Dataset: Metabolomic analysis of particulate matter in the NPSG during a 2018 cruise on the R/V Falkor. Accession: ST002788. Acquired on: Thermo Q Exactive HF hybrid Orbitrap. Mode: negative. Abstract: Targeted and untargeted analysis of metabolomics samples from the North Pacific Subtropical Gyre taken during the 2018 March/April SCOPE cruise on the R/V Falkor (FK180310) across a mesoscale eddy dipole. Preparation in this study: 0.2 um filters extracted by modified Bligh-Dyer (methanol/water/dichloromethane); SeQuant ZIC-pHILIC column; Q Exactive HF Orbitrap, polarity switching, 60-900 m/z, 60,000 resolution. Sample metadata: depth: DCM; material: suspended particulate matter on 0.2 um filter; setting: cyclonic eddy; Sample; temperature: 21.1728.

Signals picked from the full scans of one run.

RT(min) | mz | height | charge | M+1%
6.36 | 100.039 | 1.3e5 | - | -
6.38 | 293.125 | 9.6e4 | - | -
6.38 | 190.073 | 7.6e4 | - | -
6.39 | 245.140 | 1.5e5 | - | -
6.39 | 194.905 | 1.3e5 | - | -
6.39 | 169.086 | 1.2e5 | - | -
6.39 | 157.015 | 9.8e4 | - | -
6.41 | 68.013 | 3.7e5 | - | -
6.41 | 134.035 | 2.8e5 | - | -
6.41 | 136.051 | 2.4e5 | - | -
6.41 | 122.035 | 2.0e5 | - | -
6.41 | 108.019 | 1.8e5 | - | -
6.41 | 93.008 | 1.4e5 | - | -
6.43 | 219.087 | 4.4e5 | - | -
6.43 | 171.067 | 3.8e5 | - | -
6.43 | 131.035 | 3.4e5 | - | -
6.43 | 133.051 | 2.3e5 | - | -
6.43 | 257.103 | 2.2e5 | - | -
6.43 | 198.078 | 2.0e5 | - | -
6.43 | 261.098 | 1.6e5 | - | -
6.43 | 95.024 | 1.4e5 | - | -
6.43 | 144.056 | 1.3e5 | - | -
6.44 | 231.087 | 3.7e5 | - | -
6.44 | 233.103 | 3.0e5 | - | -
6.44 | 60.974 | 1.6e5 | - | -
6.44 | 203.056 | 1.3e5 | - | -
6.44 | 111.019 | 1.2e5 | - | -
6.44 | 157.086 | 1.1e5 | - | -
6.46 | 82.029 | 4.9e5 | - | -
6.46 | 123.055 | 4.5e5 | - | -
6.46 | 125.035 | 2.2e5 | - | -
6.46 | 186.078 | 2.0e5 | - | -
6.46 | 114.019 | 1.8e5 | - | -
6.46 | 97.040 | 1.4e5 | - | -
6.46 | 191.092 | 1.4e5 | - | -
6.46 | 331.140 | 1.1e5 | - | -
6.46 | 151.039 | 9.3e4 | - | -
6.46 | 349.152 | 7.7e4 | - | -
6.47 | 65.997 | 3.5e5 | - | -
6.47 | 163.062 | 2.8e5 | - | -
6.47 | 111.055 | 2.6e5 | - | -
6.47 | 84.008 | 1.6e5 | - | -
6.47 | 285.135 | 1.4e5 | - | -
6.47 | 127.075 | 1.4e5 | - | -
6.47 | 61.009 | 1.3e5 | - | -
6.47 | 61.037 | 1.3e5 | - | -
6.49 | 114.935 | 4.5e5 | - | -
6.49 | 363.166 | 1.2e5 | - | -
6.49 | 227.202 | 1.1e5 | - | -
6.49 | 299.150 | 1.1e5 | - | -
6.52 | 96.056 | 1.4e5 | - | -
6.52 | 277.166 | 1.0e5 | - | -
6.53 | 339.905 | 4.1e5 | - | -
6.53 | 307.140 | 2.2e5 | - | -
6.53 | 139.016 | 1.2e5 | - | -
6.53 | 215.074 | 8.3e4 | - | -
6.55 | 115.075 | 3.9e5 | - | -
6.55 | 137.940 | 1.5e5 | - | -
6.55 | 61.005 | 1.4e5 | - | -
6.55 | 352.895 | 9.7e4 | - | -
6.55 | 78.918 | 9.4e4 | - | -
6.55 | 329.161 | 7.8e4 | - | -
6.57 | 60.967 | 5.7e5 | - | -
6.58 | 87.044 | 3.8e5 | - | -
6.58 | 227.349 | 1.9e5 | - | -
6.58 | 301.166 | 1.5e5 | - | -
6.60 | 61.027 | 2.8e5 | - | -
6.61 | 61.036 | 2.6e5 | - | -
6.63 | 80.916 | 1.4e5 | - | -
6.63 | 111.019 | 1.3e5 | - | -
6.64 | 133.015 | 3.2e5 | - | -
6.64 | 60.974 | 1.8e5 | - | -
6.64 | 119.034 | 1.2e5 | - | -
6.64 | 122.060 | 8.7e4 | - | -
6.66 | 60.869 | 5.7e5 | - | -
6.66 | 151.039 | 1.7e5 | - | -
6.66 | 260.122 | 1.2e5 | - | -
6.66 | 247.082 | 1.0e5 | - | -
6.67 | 172.023 | 4.1e5 | - | -
6.67 | 237.124 | 3.3e5 | - | -
6.67 | 117.091 | 8.4e4 | - | -
6.69 | 166.050 | 1.2e5 | - | -
6.69 | 124.998 | 1.0e5 | - | -
6.70 | 273.098 | 2.5e5 | - | -
6.70 | 113.060 | 1.8e5 | - | -
6.70 | 315.146 | 1.4e5 | - | -
6.70 | 243.160 | 8.3e4 | - | -
6.72 | 177.076 | 5.0e5 | - | -
6.72 | 261.135 | 1.7e5 | - | -
6.72 | 212.016 | 1.6e5 | - | -
6.72 | 249.098 | 1.2e5 | - | -
6.72 | 190.022 | 1.1e5 | - | -
6.72 | 220.179 | 8.8e4 | - | -
6.73 | 117.055 | 1.5e5 | - | -
6.73 | 175.021 | 1.4e5 | - | -
6.75 | 60.870 | 5.3e5 | - | -
6.75 | 227.351 | 1.9e5 | - | -
6.75 | 61.010 | 1.8e5 | - | -
6.75 | 285.135 | 1.2e5 | - | -
6.77 | 217.072 | 1.7e5 | - | -
6.77 | 287.114 | 1.2e5 | - | -
6.77 | 189.113 | 1.0e5 | - | -
6.78 | 122.035 | 2.0e5 | - | -
6.78 | 146.071 | 1.6e5 | - | -
6.78 | 191.092 | 1.6e5 | - | -
6.78 | 245.140 | 1.1e5 | - | -
6.78 | 191.056 | 7.5e4 | - | -
6.80 | 334.897 | 9.9e4 | - | -
6.80 | 157.086 | 8.7e4 | - | -
6.81 | 331.140 | 9.3e4 | - | -
6.83 | 243.087 | 1.2e5 | - | -
6.84 | 80.964 | 3.6e5 | - | -
6.84 | 168.004 | 2.1e5 | - | -
6.84 | 60.979 | 1.8e5 | - | -
6.84 | 260.122 | 9.5e4 | - | -
6.86 | 166.054 | 5.9e5 | - | -
6.86 | 65.013 | 5.5e5 | - | -
6.86 | 136.051 | 4.5e5 | - | -
6.86 | 134.035 | 4.5e5 | - | -
6.86 | 65.997 | 4.3e5 | - | -
6.86 | 189.077 | 3.1e5 | - | -
6.86 | 124.051 | 2.5e5 | - | -
6.86 | 110.035 | 2.2e5 | - | -
6.86 | 75.008 | 2.1e5 | - | -
6.86 | 162.066 | 1.7e5 | - | -
6.86 | 144.056 | 1.3e5 | - | -
6.86 | 100.039 | 1.1e5 | - | -
6.87 | 227.351 | 2.0e5 | - | -
6.89 | 77.968 | 9.3e4 | - | -
6.89 | 205.108 | 8.8e4 | - | -
6.90 | 101.023 | 1.6e5 | - | -
6.92 | 129.018 | 3.4e5 | - | -
6.92 | 263.114 | 2.4e5 | - | -
6.92 | 61.004 | 2.3e5 | - | -
6.92 | 123.901 | 2.0e5 | - | -
6.92 | 157.015 | 1.3e5 | - | -
6.92 | 151.039 | 1.0e5 | - | -
6.92 | 274.138 | 8.7e4 | - | -
6.93 | 161.045 | 3.2e5 | - | -
6.93 | 301.166 | 1.2e5 | - | -
6.93 | 116.071 | 1.0e5 | - | -
6.93 | 105.935 | 9.2e4 | - | -
6.95 | 102.055 | 1.2e5 | - | -
6.96 | 61.017 | 5.8e5 | - | -
6.96 | 172.957 | 3.8e5 | - | -
6.96 | 560.877 | 1.9e5 | - | -
6.96 | 64.000 | 1.5e5 | - | -
6.96 | 194.905 | 1.0e5 | - | -
6.96 | 127.075 | 7.4e4 | - | -
6.98 | 134.960 | 1.1e5 | - | -
6.98 | 227.129 | 1.1e5 | - | -
7.00 | 121.028 | 1.7e5 | - | -
7.00 | 137.035 | 1.2e5 | - | -
7.00 | 119.034 | 7.6e4 | - | -
7.01 | 99.044 | 3.1e5 | - | -
7.01 | 227.092 | 1.1e5 | - | -
7.03 | 61.009 | 1.8e5 | - | -
7.03 | 151.025 | 1.8e5 | - | -
7.03 | 84.008 | 1.5e5 | - | -
7.03 | 373.187 | 1.3e5 | - | -
7.04 | 61.017 | 5.6e5 | - | -
7.04 | 120.056 | 5.6e5 | - | -
7.04 | 130.040 | 4.0e5 | - | -
7.06 | 114.019 | 2.4e5 | - | -
7.06 | 110.035 | 2.0e5 | - | -
7.06 | 125.035 | 1.9e5 | - | -
7.06 | 97.040 | 1.6e5 | - | -
7.06 | 229.144 | 1.3e5 | - | -
7.06 | 146.035 | 1.3e5 | - | -
7.06 | 257.140 | 1.1e5 | - | -
7.07 | 114.935 | 4.5e5 | - | -
7.07 | 124.121 | 2.5e5 | - | -
7.07 | 96.056 | 1.7e5 | - | -
7.07 | 239.140 | 9.5e4 | - | -
7.07 | 214.080 | 8.4e4 | - | -
7.09 | 131.035 | 6.7e5 | - | -
7.09 | 171.067 | 6.6e5 | - | -
7.09 | 105.045 | 5.8e5 | - | -
7.09 | 118.040 | 5.8e5 | - | -
7.09 | 148.051 | 4.3e5 | - | -
7.09 | 133.051 | 3.8e5 | - | -
7.09 | 136.051 | 3.7e5 | - | -
7.09 | 186.078 | 2.8e5 | - | -
7.09 | 173.082 | 2.8e5 | - | -
7.09 | 90.009 | 2.5e5 | - | -
7.09 | 162.067 | 2.3e5 | - | -
7.09 | 198.078 | 2.3e5 | - | -
7.09 | 146.071 | 2.1e5 | - | -
7.09 | 190.073 | 1.6e5 | - | -
7.09 | 108.056 | 1.5e5 | - | -
7.09 | 315.146 | 1.3e5 | - | -
7.10 | 95.979 | 3.9e5 | - | -
7.10 | 245.140 | 1.3e5 | - | -
7.10 | 83.049 | 1.2e5 | - | -
7.10 | 329.161 | 1.1e5 | - | -
7.10 | 238.949 | 1.0e5 | - | -
7.12 | 156.942 | 1.7e5 | - | -
7.12 | 166.050 | 1.1e5 | - | -
7.13 | 246.930 | 2.6e5 | - | -
7.13 | 312.902 | 1.5e5 | - | -
7.13 | 111.044 | 1.1e5 | - | -
7.13 | 261.099 | 9.6e4 | - | -
7.15 | 61.027 | 3.2e5 | - | -
7.15 | 187.097 | 2.8e5 | - | -
7.16 | 173.045 | 6.3e5 | - | -
7.18 | 171.138 | 1.0e5 | - | -
7.19 | 61.004 | 1.6e5 | - | -
7.21 | 140.965 | 4.1e5 | - | -
7.21 | 150.066 | 3.7e5 | - | -
7.21 | 111.055 | 2.9e5 | - | -
7.21 | 122.035 | 2.7e5 | - | -
7.21 | 138.066 | 2.5e5 | - | -
7.21 | 95.024 | 2.3e5 | - | -
7.21 | 108.019 | 1.7e5 | - | -
7.22 | 92.024 | 4.7e5 | - | -
7.22 | 82.029 | 4.3e5 | - | -
7.22 | 68.013 | 3.9e5 | - | -
7.22 | 82.040 | 3.9e5 | - | -
7.22 | 157.051 | 3.6e5 | - | -
7.22 | 86.024 | 3.4e5 | - | -
7.22 | 121.051 | 3.4e5 | - | -
7.22 | 103.039 | 1.4e5 | - | -
7.22 | 99.019 | 1.3e5 | - | -
7.22 | 247.083 | 9.8e4 | - | -
7.24 | 61.036 | 2.8e5 | - | -
7.24 | 137.940 | 1.3e5 | - | -
7.26 | 169.849 | 3.7e5 | - | -
7.26 | 165.019 | 1.7e5 | - | -
7.26 | 284.268 | 1.3e5 | - | -
7.29 | 227.349 | 2.2e5 | - | -
7.29 | 199.097 | 1.1e5 | - | -
7.35 | 65.997 | 2.5e5 | - | -
7.35 | 155.001 | 2.4e5 | - | -
7.35 | 111.044 | 1.2e5 | - | -
7.36 | 61.017 | 5.8e5 | - | -
7.36 | 167.851 | 2.5e5 | - | -
7.36 | 75.008 | 1.7e5 | - | -
7.36 | 74.024 | 1.1e5 | - | -
7.38 | 60.870 | 5.8e5 | - | -
7.38 | 113.060 | 1.5e5 | - | -
7.38 | 134.960 | 1.3e5 | - | -
7.38 | 198.078 | 1.2e5 | - | -
7.39 | 171.138 | 1.7e5 | - | -
7.39 | 125.035 | 1.2e5 | - | -
7.41 | 392.820 | 4.9e5 | - | -
7.41 | 187.061 | 2.1e5 | - | -
7.42 | 149.046 | 2.1e5 | - | -
7.42 | 138.066 | 1.7e5 | - | -
7.42 | 99.019 | 1.6e5 | - | -
7.42 | 101.023 | 1.4e5 | - | -
7.42 | 119.034 | 1.1e5 | - | -
7.44 | 330.862 | 2.0e5 | - | -
7.44 | 120.908 | 1.2e5 | - | -
7.44 | 171.847 | 1.1e5 | - | -
7.45 | 254.882 | 6.3e5 | - | -
7.47 | 252.884 | 6.6e5 | - | -
7.47 | 178.844 | 2.3e5 | - | -
7.47 | 306.678 | 1.6e5 | - | -
7.47 | 388.640 | 1.4e5 | - | -
7.47 | 80.902 | 1.3e5 | - | -
7.47 | 185.154 | 1.1e5 | - | -
7.48 | 390.822 | 3.5e5 | - | -
7.48 | 98.024 | 2.2e5 | - | -
7.48 | 146.071 | 2.1e5 | - | -
7.48 | 304.681 | 2.0e5 | - | -
7.48 | 95.024 | 1.4e5 | - | -
7.50 | 332.860 | 1.6e5 | - | -
7.52 | 224.763 | 4.1e5 | - | -
7.52 | 115.039 | 1.8e5 | - | -
7.53 | 299.685 | 4.1e5 | - | -
7.55 | 241.108 | 1.2e5 | - | -
7.56 | 180.841 | 2.3e5 | - | -
7.56 | 119.034 | 1.3e5 | - | -
7.56 | 84.008 | 1.3e5 | - | -
7.56 | 257.103 | 1.2e5 | - | -
7.56 | 157.086 | 9.9e4 | - | -
7.58 | 61.017 | 4.6e5 | - | -
7.59 | 286.731 | 2.7e5 | - | -
7.59 | 291.145 | 1.3e5 | - | -
7.59 | 134.960 | 1.2e5 | - | -
7.59 | 258.814 | 1.2e5 | - | -
7.59 | 322.728 | 1.0e5 | - | -
7.61 | 220.767 | 2.8e5 | - | -
7.61 | 60.974 | 1.5e5 | - | -
7.62 | 284.733 | 2.5e5 | - | -
7.64 | 261.742 | 1.7e5 | - | -
7.64 | 60.016 | 1.3e5 | - | -
7.64 | 155.001 | 1.3e5 | - | -
7.64 | 306.678 | 1.2e5 | - | -
7.65 | 82.029 | 6.1e5 | - | -
7.65 | 148.051 | 5.9e5 | - | -
7.65 | 105.045 | 5.9e5 | - | -
7.65 | 134.035 | 5.6e5 | - | -
7.65 | 136.051 | 5.6e5 | - | -
7.65 | 82.040 | 5.4e5 | - | -
7.65 | 81.045 | 5.2e5 | - | -
7.65 | 123.055 | 4.8e5 | - | -
7.65 | 111.055 | 4.7e5 | - | -
7.65 | 122.035 | 4.6e5 | - | -
7.65 | 110.035 | 4.6e5 | - | -
7.65 | 150.066 | 4.6e5 | - | -
7.65 | 163.062 | 4.3e5 | - | -
7.65 | 147.067 | 4.1e5 | - | -
7.65 | 138.066 | 4.0e5 | - | -
7.65 | 121.051 | 4.0e5 | - | -
7.65 | 133.051 | 3.9e5 | - | -
7.65 | 65.997 | 3.8e5 | - | -
7.65 | 124.051 | 3.8e5 | - | -
7.65 | 175.061 | 3.7e5 | - | -
7.65 | 162.067 | 3.3e5 | - | -
7.65 | 95.024 | 3.1e5 | - | -
7.65 | 186.078 | 3.0e5 | - | -
7.65 | 94.913 | 3.0e5 | - | -
7.65 | 107.024 | 3.0e5 | - | -
7.65 | 125.035 | 2.6e5 | - | -
7.65 | 93.008 | 2.1e5 | - | -
7.65 | 98.024 | 2.0e5 | - | -
7.65 | 99.019 | 2.0e5 | - | -
7.65 | 146.071 | 1.6e5 | - | -
7.65 | 90.009 | 1.6e5 | - | -
7.65 | 121.040 | 1.5e5 | - | -
7.65 | 144.056 | 1.4e5 | - | -
7.65 | 225.089 | 1.0e5 | - | -
7.67 | 121.028 | 2.0e5 | - | -
7.67 | 302.683 | 1.7e5 | - | -
7.67 | 171.847 | 1.5e5 | - | -
7.67 | 185.154 | 1.2e5 | - | -
7.68 | 61.009 | 1.8e5 | - | -
7.68 | 89.023 | 1.1e5 | - | -
7.70 | 131.035 | 5.2e5 | - | -
7.70 | 171.067 | 4.4e5 | - | -
7.70 | 149.046 | 1.5e5 | - | -
7.70 | 183.067 | 1.3e5 | - | -
7.70 | 74.024 | 1.3e5 | - | -
7.71 | 132.983 | 2.4e5 | - | -
7.71 | 171.138 | 1.8e5 | - | -
7.73 | 60.870 | 6.3e5 | - | -
7.73 | 307.678 | 2.3e5 | - | -
7.73 | 89.013 | 1.4e5 | - | -
7.73 | 171.102 | 1.3e5 | - | -
7.73 | 165.019 | 1.1e5 | - | -
7.75 | 271.119 | 1.4e5 | - | -
7.75 | 101.035 | 1.2e5 | - | -
7.78 | 227.347 | 2.4e5 | - | -
7.78 | 388.640 | 1.1e5 | - | -
7.79 | 65.997 | 3.3e5 | - | -
7.79 | 227.351 | 2.3e5 | - | -
7.81 | 119.034 | 1.6e5 | - | -
7.81 | 249.098 | 1.1e5 | - | -
7.82 | 60.957 | 3.0e5 | - | -
7.82 | 156.942 | 1.1e5 | - | -
7.84 | 253.093 | 1.6e5 | - | -
7.85 | 76.990 | 3.9e5 | - | -
7.85 | 346.872 | 1.5e5 | - | -
7.85 | 61.009 | 1.1e5 | - | -
7.87 | 137.940 | 1.0e5 | - | -
7.88 | 105.045 | 4.9e5 | - | -
7.88 | 131.035 | 4.9e5 | - | -
7.88 | 171.067 | 4.8e5 | - | -
7.88 | 118.040 | 4.6e5 | - | -
7.88 | 130.040 | 4.5e5 | - | -
7.88 | 133.051 | 3.4e5 | - | -
7.88 | 147.067 | 2.8e5 | - | -
7.88 | 198.078 | 1.7e5 | - | -
7.88 | 93.008 | 1.6e5 | - | -
7.88 | 160.051 | 1.5e5 | - | -
7.88 | 119.024 | 1.5e5 | - | -
7.88 | 84.008 | 1.3e5 | - | -
7.88 | 213.073 | 1.2e5 | - | -
7.88 | 155.071 | 1.2e5 | - | -
7.90 | 111.055 | 1.8e5 | - | -
7.90 | 97.040 | 1.7e5 | - | -
7.90 | 138.066 | 1.6e5 | - | -
7.90 | 125.035 | 1.4e5 | - | -
7.90 | 96.056 | 1.1e5 | - | -
7.90 | 108.056 | 9.5e4 | - | -
7.91 | 222.765 | 6.5e5 | - | -
7.91 | 259.732 | 3.9e5 | - | -
7.91 | 75.993 | 3.7e5 | - | -
7.91 | 257.734 | 3.6e5 | - | -
7.91 | 123.901 | 1.8e5 | - | -
7.91 | 157.086 | 9.8e4 | - | -
7.93 | 124.051 | 3.0e5 | - | -
7.93 | 255.736 | 1.4e5 | - | -
7.93 | 216.089 | 1.2e5 | - | -
7.93 | 226.761 | 1.1e5 | - | -
7.93 | 229.108 | 1.0e5 | - | -
7.94 | 92.024 | 3.9e5 | - | -
7.94 | 61.027 | 3.1e5 | - | -
7.94 | 96.911 | 2.5e5 | - | -
7.94 | 261.729 | 1.8e5 | - | -
7.94 | 114.019 | 1.7e5 | - | -
7.96 | 180.812 | 2.4e5 | - | -
7.98 | 60.957 | 2.0e5 | - | -
7.98 | 284.268 | 1.6e5 | - | -
7.98 | 119.034 | 1.2e5 | - | -
7.98 | 235.119 | 1.0e5 | - | -
7.99 | 117.055 | 8.5e4 | - | -
8.01 | 221.896 | 7.7e4 | - | -
8.02 | 178.815 | 5.9e5 | - | -
